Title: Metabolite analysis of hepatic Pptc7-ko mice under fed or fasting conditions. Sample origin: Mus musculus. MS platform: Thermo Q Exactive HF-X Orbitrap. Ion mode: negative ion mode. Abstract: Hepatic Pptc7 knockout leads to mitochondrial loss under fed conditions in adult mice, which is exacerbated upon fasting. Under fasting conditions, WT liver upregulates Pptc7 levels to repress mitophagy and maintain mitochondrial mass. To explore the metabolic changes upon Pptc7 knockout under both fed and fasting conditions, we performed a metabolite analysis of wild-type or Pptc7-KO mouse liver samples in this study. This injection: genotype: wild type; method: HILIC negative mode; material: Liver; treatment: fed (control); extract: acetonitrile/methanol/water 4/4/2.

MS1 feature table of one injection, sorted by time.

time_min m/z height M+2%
10.39 246.0293 9.7e5 -
10.39 346.1254 9.2e5 -
10.39 251.0153 6.5e5 -
10.40 351.0565 1.7e6 -
10.41 288.1085 1.3e6 -
10.41 413.0803 1.1e6 -
10.41 88.0938 1.0e6 -
10.42 426.0124 1.0e6 -
10.42 371.0374 5.8e5 -
10.42 218.0104 1.1e6 -
10.42 295.9199 8.6e5 -
10.42 573.1274 8.3e5 -
10.42 410.5631 6.3e5 -
10.44 347.1027 2.0e6 -
10.44 237.9499 1.5e6 -
10.44 579.0631 6.6e5 -
10.45 404.1042 4.3e6 4
10.45 236.9526 2.1e6 -
10.45 270.0651 1.0e6 -
10.45 116.0343 8.2e5 -
10.45 267.0719 6.9e5 -
10.45 342.0737 6.4e5 -
10.45 248.9729 6.3e5 -
10.46 154.9648 2.5e6 -
10.46 123.9010 1.5e6 -
10.46 212.0646 1.4e6 -
10.46 304.0272 9.7e5 -
10.46 283.1133 6.0e5 -
10.48 112.0506 1.5e6 -
10.48 87.0077 1.1e6 -
10.48 307.1144 8.4e5 -
10.49 152.9854 2.1e6 -
10.49 136.0322 8.0e5 -
10.49 295.0965 7.0e5 -
10.50 207.0140 3.1e6 -
10.50 96.9751 1.6e6 -
10.50 91.0291 1.4e6 -
10.50 363.0977 1.1e6 -
10.50 165.0185 1.1e6 -
10.50 228.9964 8.4e5 -
10.50 154.8755 7.2e5 -
10.51 391.9080 4.4e6 17
10.51 174.9537 3.3e6 -
10.51 233.9237 2.9e6 8
10.51 210.9310 2.5e6 -
10.51 286.9117 2.5e6 -
10.51 314.9300 2.4e6 -
10.51 234.9211 1.9e6 -
10.51 315.9267 1.6e6 -
10.51 311.9013 1.3e6 -
10.51 378.0974 1.1e6 -
10.51 288.9086 1.1e6 -
10.51 245.0775 1.0e6 -
10.51 294.8877 8.3e5 -
10.51 508.8125 8.2e5 32
10.51 155.9460 7.7e5 -
10.51 209.9335 6.7e5 -
10.51 396.8649 6.5e5 -
10.51 157.0106 6.4e5 -
10.51 234.9753 6.1e5 -
10.51 130.9563 5.9e5 -
10.52 370.8683 4.7e6 15
10.52 382.0745 3.5e6 7
10.52 272.8830 3.0e6 -
10.52 292.9456 2.5e6 -
10.52 336.8983 2.2e6 16
10.52 430.8350 1.3e6 24
10.52 293.8907 1.2e6 -
10.52 469.8850 1.0e6 -
10.52 312.8983 9.0e5 -
10.52 350.8602 6.5e5 72
10.52 412.8244 6.4e5 -
10.52 273.8828 6.4e5 -
10.54 216.9439 1.1e6 -
10.54 273.0337 6.4e5 -
10.54 171.0767 2.3e6 5
10.54 117.0993 2.0e6 -
10.54 199.0217 1.2e6 -
10.54 287.9814 1.0e6 -
10.54 201.9961 8.0e5 -
10.55 144.0656 5.1e6 -
10.55 102.0550 1.8e6 -
10.55 170.0452 1.7e6 -
10.55 100.0757 6.9e5 -
10.55 808.1181 6.0e5 -
10.56 414.5464 1.2e6 -
10.56 275.1135 8.7e5 -
10.57 116.9958 2.0e6 -
10.57 335.0747 1.8e6 -
10.57 518.0995 8.0e5 -
10.57 231.0981 7.4e5 -
10.57 212.0921 6.5e5 -
10.57 382.0999 6.3e5 -
10.58 291.0767 1.7e6 -
10.58 150.0334 1.6e6 -
10.58 169.0069 1.3e6 -
10.59 242.0514 2.5e6 -
10.59 457.1693 1.5e6 -
10.59 215.0322 1.3e6 -
10.59 346.1075 1.1e6 -
10.59 337.1006 8.6e5 -
10.60 134.8941 3.4e6 -
10.60 87.0077 2.2e6 -
10.60 130.0500 2.0e6 -
10.60 376.1010 2.0e6 59
10.60 113.0234 1.5e6 -
10.60 135.9700 8.8e5 -
10.60 318.0762 8.7e5 -
10.60 116.0456 6.9e5 -
10.61 103.0390 3.5e6 -
10.61 260.0773 9.1e5 -
10.61 119.9751 9.1e5 -
10.61 359.9545 7.4e5 -
10.62 281.9774 5.2e6 -
10.62 580.0461 3.0e6 10
10.62 337.0774 2.5e6 -
10.62 305.0446 2.0e6 -
10.62 321.0490 1.5e6 -
10.62 168.9804 1.3e6 -
10.62 148.9903 1.1e6 -
10.62 190.0148 1.0e6 -
10.62 207.9371 9.6e5 -
10.62 310.1015 9.6e5 -
10.62 213.0069 8.9e5 -
10.62 485.1018 7.4e5 -
10.62 270.1092 7.2e5 -
10.62 137.9856 7.0e5 -
10.62 88.9869 6.2e5 -
10.62 314.0641 6.2e5 -
10.62 282.9769 6.1e5 -
10.62 283.9738 6.1e5 -
10.63 251.0033 4.9e6 -
10.63 207.0140 4.5e6 -
10.63 195.9051 3.7e6 -
10.63 191.0189 2.3e6 -
10.63 392.5650 2.1e6 -
10.63 328.9807 1.7e6 -
10.63 272.8830 1.5e6 -
10.63 250.0070 1.4e6 -
10.63 165.0396 1.3e6 -
10.63 348.0868 1.3e6 -
10.63 636.0419 1.2e6 -
10.63 196.9026 1.1e6 -
10.63 399.0260 1.1e6 -
10.63 388.0453 9.9e5 -
10.63 254.9813 9.8e5 -
10.63 231.0870 9.7e5 -
10.63 246.9548 9.5e5 -
10.63 209.0297 8.3e5 -
10.64 628.0562 5.2e6 -
10.64 202.9775 4.7e6 -
10.64 389.5160 4.4e6 -
10.64 292.9454 1.7e6 -
10.64 111.0077 1.4e6 -
10.64 78.9579 9.8e5 -
10.64 418.0925 9.0e5 -
10.64 425.5685 8.7e5 -
10.64 280.9555 8.3e5 -
10.64 111.0189 6.4e5 -
10.64 762.0292 6.3e5 -
10.65 406.0012 4.1e6 -
10.65 124.9999 1.7e6 -
10.65 163.0239 1.5e6 -
10.65 166.0171 1.4e6 -
10.65 350.5275 1.3e6 -
10.65 234.9210 1.1e6 -
10.65 116.0342 9.5e5 -
10.65 152.0013 7.2e5 -
10.66 138.9696 2.9e6 -
10.66 177.0396 1.7e6 -
10.66 202.0714 1.2e6 -
10.66 229.0115 1.1e6 -
10.66 448.1131 1.0e6 -
10.66 563.0677 9.3e5 -
10.66 494.0467 8.9e5 -
10.66 305.7947 1.5e6 -
10.66 557.0795 9.5e5 -
10.66 935.1391 7.9e5 -
10.67 410.0501 1.1e6 -
10.67 636.1449 9.9e5 -
10.67 651.1098 7.3e5 -
10.67 330.0543 6.8e5 -
10.68 260.0881 3.0e6 -
10.68 366.0432 2.5e6 -
10.68 146.0449 2.0e6 -
10.68 242.0777 1.6e6 -
10.68 303.6169 1.4e6 -
10.68 145.0276 1.3e6 -
10.68 303.3569 1.2e6 -
10.68 308.8332 1.1e6 -
10.68 308.5679 9.4e5 -
10.68 198.0876 9.3e5 -
10.68 286.0935 7.0e5 -
10.69 143.0452 5.3e6 -
10.69 160.0065 4.5e6 -
10.69 357.1037 3.6e6 -
10.69 307.3959 3.1e6 -
10.69 304.7651 2.9e6 -
10.69 329.0609 2.1e6 -
10.69 153.0661 1.6e6 -
